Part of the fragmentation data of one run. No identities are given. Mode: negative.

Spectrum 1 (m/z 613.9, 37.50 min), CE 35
526.0 [100%] / 529.1 [6%]
540.7 [11%] / 549.9 [5%]
552.7 [10%] / 567.9 [44%]

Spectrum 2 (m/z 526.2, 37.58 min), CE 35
266.1 [27%] / 334.4 [20%]
479.7 [18%] / 481.0 [80%]
482.5 [100%] / 483.2 [41%]
500.8 [32%] / 505.1 [42%]
508.1 [66%] / 509.2 [41%]
515.9 [30%] / 517.9 [49%]

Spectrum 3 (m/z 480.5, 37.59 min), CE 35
219.0 [11%] / 277.2 [61%]
349.9 [12%] / 357.1 [32%]
390.2 [13%] / 393.1 [21%]
396.8 [33%] / 405.0 [13%]
408.8 [9%] / 412.1 [12%]
418.1 [37%] / 433.3 [18%]
434.9 [31%] / 436.1 [73%]
444.2 [21%] / 457.7 [64%]
461.9 [93%] / 463.0 [23%]
471.6 [100%]

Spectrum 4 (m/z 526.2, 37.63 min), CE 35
350.0 [19%] / 441.3 [14%]
452.1 [29%] / 458.0 [100%]
480.8 [77%] / 503.2 [36%]
508.1 [50%] / 511.9 [19%]
516.9 [51%] / 517.8 [78%]

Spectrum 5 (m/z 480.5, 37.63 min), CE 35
330.8 [8%] / 381.1 [27%]
395.9 [38%] / 404.0 [16%]
407.0 [12%] / 411.9 [57%]
419.3 [11%] / 433.7 [15%]
434.9 [38%] / 436.1 [11%]
444.5 [18%] / 451.4 [85%]
459.5 [33%] / 462.9 [100%]
464.7 [66%]

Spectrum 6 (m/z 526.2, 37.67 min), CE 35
287.7 [23%] / 391.9 [43%]
426.8 [27%] / 438.9 [32%]
440.7 [34%] / 451.6 [22%]
454.1 [25%] / 463.1 [20%]
477.7 [10%] / 479.7 [69%]
480.8 [34%] / 481.8 [30%]
483.0 [47%] / 496.4 [25%]
507.9 [100%] / 508.7 [13%]
511.7 [40%] / 517.4 [43%]
526.1 [52%]

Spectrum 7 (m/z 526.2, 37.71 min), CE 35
437.9 [19%] / 444.2 [88%]
453.0 [92%] / 475.9 [31%]
480.1 [97%] / 481.0 [45%]
481.7 [54%] / 484.9 [17%]
494.6 [100%] / 507.8 [70%]

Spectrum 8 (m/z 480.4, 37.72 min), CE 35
296.9 [19%] / 350.0 [9%]
374.1 [24%] / 381.9 [23%]
391.8 [10%] / 411.7 [20%]
412.7 [12%] / 422.1 [27%]
433.0 [23%] / 434.4 [31%]
438.1 [38%] / 449.9 [47%]
452.2 [24%] / 453.1 [13%]
456.6 [100%] / 458.9 [10%]
463.0 [25%] / 471.1 [54%]

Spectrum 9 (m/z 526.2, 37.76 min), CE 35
339.2 [7%] / 382.2 [7%]
413.1 [9%] / 420.2 [7%]
457.3 [6%] / 468.9 [12%]
479.9 [100%] / 480.8 [29%]
482.4 [33%] / 497.1 [36%]
506.3 [6%] / 507.5 [38%]
508.4 [18%]

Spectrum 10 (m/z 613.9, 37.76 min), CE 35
494.8 [7%] / 523.6 [9%]
529.0 [12%] / 545.9 [9%]
567.8 [31%] / 569.2 [10%]
583.5 [8%] / 595.6 [100%]
604.5 [69%] / 613.9 [9%]

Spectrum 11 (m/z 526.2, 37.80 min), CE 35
308.9 [29%] / 367.4 [10%]
413.9 [12%] / 438.3 [12%]
457.7 [7%] / 479.9 [100%]
481.7 [43%] / 494.8 [19%]
503.5 [17%] / 508.1 [91%]
517.0 [14%]

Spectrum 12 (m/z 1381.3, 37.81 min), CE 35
1314.6 [100%]

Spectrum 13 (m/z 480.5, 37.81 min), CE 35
279.2 [24%] / 307.1 [13%]
417.8 [15%] / 421.3 [100%]
434.0 [52%] / 435.1 [33%]
444.0 [38%] / 461.2 [55%]
462.0 [55%] / 463.2 [42%]

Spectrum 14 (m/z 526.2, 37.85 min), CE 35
298.5 [13%] / 400.0 [12%]
441.4 [36%] / 480.1 [100%]
482.8 [52%] / 500.9 [32%]
505.9 [15%] / 507.8 [47%]
508.8 [31%] / 517.4 [22%]

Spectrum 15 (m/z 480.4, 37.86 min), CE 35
264.2 [8%] / 295.9 [18%]
307.1 [41%] / 357.1 [22%]
384.0 [17%] / 407.2 [14%]
410.1 [17%] / 434.8 [6%]
436.0 [19%] / 437.2 [27%]
448.9 [33%] / 451.1 [9%]
457.7 [20%] / 461.6 [100%]
464.4 [12%] / 471.6 [44%]

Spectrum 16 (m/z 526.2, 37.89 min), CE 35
199.0 [25%] / 254.8 [18%]
310.1 [43%] / 397.5 [14%]
428.1 [35%] / 438.9 [16%]
459.2 [22%] / 463.7 [18%]
473.4 [52%] / 480.1 [51%]
481.9 [56%] / 484.1 [13%]
488.4 [37%] / 494.3 [60%]
496.6 [18%] / 499.4 [50%]
508.0 [100%]

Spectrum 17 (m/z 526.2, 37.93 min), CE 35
377.4 [55%] / 394.5 [51%]
419.8 [52%] / 435.9 [100%]
458.0 [36%] / 468.8 [50%]
483.9 [23%] / 493.9 [16%]
500.7 [64%] / 502.9 [43%]
508.9 [40%] / 517.5 [37%]

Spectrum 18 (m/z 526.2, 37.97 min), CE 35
424.3 [47%] / 432.6 [100%]
438.2 [31%] / 453.1 [19%]
463.8 [27%] / 481.7 [75%]
503.3 [36%] / 518.0 [42%]

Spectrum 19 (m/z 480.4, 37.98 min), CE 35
306.0 [16%] / 339.9 [19%]
342.9 [36%] / 363.9 [71%]
384.0 [19%] / 388.8 [36%]
395.6 [44%] / 401.2 [54%]
405.9 [25%] / 413.0 [54%]
417.7 [23%] / 418.9 [27%]
422.1 [36%] / 433.2 [100%]
434.3 [92%] / 437.0 [47%]
447.5 [23%] / 456.5 [48%]
462.2 [20%] / 464.0 [75%]

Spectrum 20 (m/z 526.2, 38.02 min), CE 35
383.2 [42%] / 441.2 [74%]
479.9 [77%] / 503.1 [100%]
503.7 [44%] / 507.8 [53%]

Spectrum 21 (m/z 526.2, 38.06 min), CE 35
373.0 [17%] / 402.0 [15%]
431.7 [29%] / 437.8 [27%]
458.9 [37%] / 464.0 [14%]
480.0 [67%] / 482.0 [36%]
484.0 [12%] / 503.1 [80%]
507.6 [100%] / 509.3 [14%]
522.1 [40%]

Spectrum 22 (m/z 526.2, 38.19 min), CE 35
360.0 [36%] / 437.9 [63%]
442.0 [14%] / 458.1 [64%]
466.7 [16%] / 469.8 [33%]
476.4 [15%] / 482.3 [19%]
483.8 [58%] / 489.7 [18%]
505.9 [14%] / 508.0 [100%]
511.7 [28%] / 516.6 [45%]
525.9 [77%]

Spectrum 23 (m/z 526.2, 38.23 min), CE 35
282.2 [13%] / 304.0 [18%]
345.8 [13%] / 380.0 [13%]
436.1 [34%] / 450.3 [73%]
457.7 [15%] / 463.9 [30%]
479.2 [75%] / 479.9 [100%]
503.3 [22%] / 507.7 [72%]
509.2 [19%] / 525.9 [49%]

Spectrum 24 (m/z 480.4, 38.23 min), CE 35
330.7 [35%] / 386.2 [24%]
388.2 [33%] / 389.9 [21%]
391.2 [14%] / 412.1 [65%]
431.8 [18%] / 433.7 [67%]
435.1 [51%] / 436.9 [81%]
442.0 [13%] / 457.0 [12%]
461.9 [100%] / 462.9 [22%]
464.4 [16%]

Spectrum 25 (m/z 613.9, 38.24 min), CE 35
357.1 [29%] / 470.4 [36%]
512.1 [67%] / 546.1 [73%]
551.1 [12%] / 572.7 [31%]
585.3 [27%] / 590.5 [78%]
595.1 [94%] / 596.0 [100%]

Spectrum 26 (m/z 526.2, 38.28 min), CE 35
271.1 [12%] / 321.9 [11%]
397.6 [15%] / 436.0 [36%]
436.6 [19%] / 440.8 [20%]
463.7 [16%] / 464.4 [28%]
481.1 [26%] / 483.0 [78%]
507.5 [16%] / 517.2 [12%]
517.8 [100%]

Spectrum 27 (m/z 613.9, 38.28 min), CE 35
396.4 [77%] / 510.5 [67%]
545.7 [57%] / 554.6 [37%]
567.6 [100%] / 569.1 [87%]
576.0 [33%] / 595.9 [57%]
604.9 [70%]

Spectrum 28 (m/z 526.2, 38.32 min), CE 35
310.0 [27%] / 434.0 [89%]
457.8 [22%] / 464.4 [14%]
479.8 [74%] / 481.9 [100%]
507.8 [30%] / 508.5 [44%]
510.4 [12%]

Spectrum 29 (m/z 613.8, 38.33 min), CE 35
223.0 [29%] / 400.9 [28%]
539.8 [14%] / 545.7 [26%]
550.0 [23%] / 567.9 [33%]
570.0 [75%] / 570.8 [83%]
588.2 [28%] / 591.0 [36%]
595.5 [100%]

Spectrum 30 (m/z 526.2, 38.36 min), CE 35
412.0 [34%] / 463.1 [70%]
464.0 [27%] / 481.5 [38%]
483.1 [87%] / 485.7 [52%]
507.9 [100%] / 509.8 [82%]
517.1 [54%]

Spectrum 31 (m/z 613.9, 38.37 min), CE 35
333.8 [24%] / 414.3 [20%]
477.1 [24%] / 529.2 [52%]
546.6 [28%] / 549.8 [15%]
567.7 [45%] / 582.0 [33%]
583.1 [16%] / 594.8 [63%]
599.0 [100%]

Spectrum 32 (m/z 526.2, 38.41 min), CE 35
282.4 [24%] / 378.9 [31%]
405.8 [83%] / 428.4 [22%]
435.7 [68%] / 451.7 [95%]
479.9 [51%] / 480.8 [69%]
490.1 [71%] / 493.8 [96%]
502.8 [52%] / 507.6 [66%]
508.6 [100%] / 516.8 [80%]

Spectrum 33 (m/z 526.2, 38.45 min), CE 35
349.1 [18%] / 417.2 [11%]
445.7 [44%] / 446.4 [13%]
479.8 [33%] / 483.2 [27%]
489.9 [31%] / 498.9 [21%]
502.8 [51%] / 503.9 [62%]
508.9 [100%] / 510.1 [17%]

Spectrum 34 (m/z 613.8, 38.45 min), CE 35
383.9 [30%] / 523.8 [21%]
525.2 [33%] / 546.2 [30%]
552.1 [100%] / 566.4 [83%]
586.2 [49%] / 590.3 [28%]
603.7 [25%] / 613.7 [21%]

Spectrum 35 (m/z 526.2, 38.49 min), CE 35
425.0 [27%] / 430.2 [10%]
438.2 [20%] / 468.9 [21%]
482.8 [7%] / 483.5 [9%]
494.4 [10%] / 503.4 [36%]
507.9 [100%] / 511.9 [17%]

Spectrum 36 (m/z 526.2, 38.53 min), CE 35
290.7 [33%] / 368.1 [14%]
376.3 [15%] / 415.0 [26%]
428.4 [15%] / 437.9 [14%]
457.9 [57%] / 465.4 [16%]
480.2 [82%] / 483.1 [100%]
496.8 [86%] / 507.6 [16%]
508.3 [15%]

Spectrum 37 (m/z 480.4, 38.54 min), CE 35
219.8 [36%] / 335.1 [63%]
390.5 [46%] / 397.1 [20%]
401.3 [29%] / 418.9 [38%]
424.2 [42%] / 434.1 [100%]
437.2 [12%] / 439.4 [30%]
444.3 [24%] / 451.9 [37%]
453.4 [90%] / 458.3 [27%]
461.8 [41%] / 462.8 [61%]
471.0 [16%] / 480.4 [30%]

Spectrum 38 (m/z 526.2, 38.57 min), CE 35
228.2 [19%] / 356.0 [43%]
379.1 [13%] / 392.0 [30%]
446.0 [8%] / 480.0 [100%]
482.1 [12%] / 483.2 [12%]
485.8 [32%] / 502.9 [5%]
508.2 [98%] / 508.8 [40%]

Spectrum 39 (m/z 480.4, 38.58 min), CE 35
294.8 [19%] / 325.2 [14%]
330.8 [15%] / 363.1 [19%]
371.1 [8%] / 390.6 [39%]
410.0 [11%] / 411.4 [24%]
419.3 [12%] / 433.9 [41%]
436.0 [14%] / 450.5 [29%]
459.9 [14%] / 461.1 [70%]
461.9 [58%] / 463.1 [100%]
471.3 [81%]

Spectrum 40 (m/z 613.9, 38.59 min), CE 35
180.9 [20%] / 469.9 [12%]
472.1 [21%] / 517.8 [14%]
526.1 [55%] / 541.6 [39%]
555.9 [17%] / 567.6 [77%]
578.3 [32%] / 590.9 [14%]
594.9 [8%] / 595.7 [72%]
596.5 [100%]

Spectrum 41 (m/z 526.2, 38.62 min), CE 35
377.3 [21%] / 380.9 [9%]
406.2 [10%] / 437.9 [11%]
447.2 [18%] / 458.0 [17%]
458.9 [8%] / 461.3 [22%]
468.3 [21%] / 479.9 [100%]
481.3 [14%] / 496.8 [8%]
506.2 [15%] / 507.8 [19%]
517.0 [38%]

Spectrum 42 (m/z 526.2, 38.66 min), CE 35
434.2 [26%] / 466.1 [20%]
480.0 [100%] / 490.3 [21%]
491.0 [26%] / 498.1 [20%]
499.0 [42%]

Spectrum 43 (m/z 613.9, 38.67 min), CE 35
419.8 [14%] / 542.0 [9%]
554.6 [56%] / 567.6 [43%]
583.2 [54%] / 590.5 [38%]
595.7 [100%] / 598.9 [33%]
613.8 [18%]

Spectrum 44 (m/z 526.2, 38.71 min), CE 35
224.1 [15%] / 304.2 [11%]
408.0 [20%] / 436.1 [14%]
437.7 [33%] / 452.1 [21%]
458.0 [39%] / 465.1 [15%]
469.1 [19%] / 473.8 [14%]
477.7 [12%] / 479.9 [100%]
481.3 [29%] / 482.1 [28%]
482.9 [14%] / 487.0 [32%]
488.8 [59%] / 503.1 [41%]
508.2 [9%] / 517.1 [91%]

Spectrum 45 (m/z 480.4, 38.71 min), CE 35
345.0 [70%] / 384.3 [65%]
395.7 [16%] / 408.1 [18%]
433.9 [46%] / 435.4 [100%]
436.0 [10%] / 440.8 [14%]
443.4 [10%] / 455.7 [14%]
461.7 [20%] / 463.1 [59%]

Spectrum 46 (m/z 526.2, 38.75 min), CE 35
243.8 [29%] / 412.4 [38%]
434.1 [35%] / 437.9 [100%]
439.1 [27%] / 452.1 [18%]
453.0 [12%] / 454.2 [37%]
458.0 [71%] / 479.5 [21%]
480.8 [37%] / 481.7 [23%]
482.3 [35%] / 496.5 [40%]
508.1 [75%] / 509.0 [70%]
517.7 [31%]

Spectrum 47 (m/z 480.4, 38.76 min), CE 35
145.0 [11%] / 320.8 [20%]
393.1 [9%] / 413.0 [48%]
433.1 [8%] / 434.0 [100%]
435.9 [12%] / 443.4 [19%]
444.4 [12%] / 458.4 [34%]
459.1 [35%] / 462.8 [15%]
480.8 [8%]

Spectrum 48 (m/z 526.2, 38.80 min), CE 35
292.3 [32%] / 380.3 [51%]
435.8 [21%] / 440.7 [76%]
464.0 [23%] / 476.3 [28%]
480.3 [44%] / 481.9 [69%]
482.5 [57%] / 495.0 [93%]
508.0 [64%] / 508.8 [100%]
511.3 [51%]

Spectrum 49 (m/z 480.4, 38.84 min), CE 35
185.0 [17%] / 209.8 [24%]
322.5 [17%] / 361.0 [12%]
382.4 [22%] / 406.6 [33%]
418.2 [29%] / 433.7 [31%]
436.5 [69%] / 445.1 [15%]
457.4 [35%] / 458.7 [100%]
462.1 [53%] / 463.2 [37%]
471.6 [41%] / 480.5 [30%]

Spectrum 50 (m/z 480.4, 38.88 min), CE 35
250.4 [16%] / 295.2 [46%]
319.2 [15%] / 352.0 [45%]
380.4 [16%] / 384.9 [59%]
390.8 [30%] / 392.4 [50%]
399.8 [49%] / 411.9 [19%]
418.2 [39%] / 429.0 [85%]
434.0 [72%] / 438.2 [78%]
441.8 [28%] / 453.2 [90%]
457.4 [82%] / 462.0 [100%]
471.5 [36%]

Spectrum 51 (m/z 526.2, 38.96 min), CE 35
436.9 [21%] / 457.9 [18%]
479.5 [36%] / 482.1 [12%]
508.1 [100%] / 516.8 [43%]

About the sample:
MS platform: LTQ-FT (Thermo Fisher Scientific)
Sample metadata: a blank or control run
Dataset: LC-MS analysis of parsley
Repository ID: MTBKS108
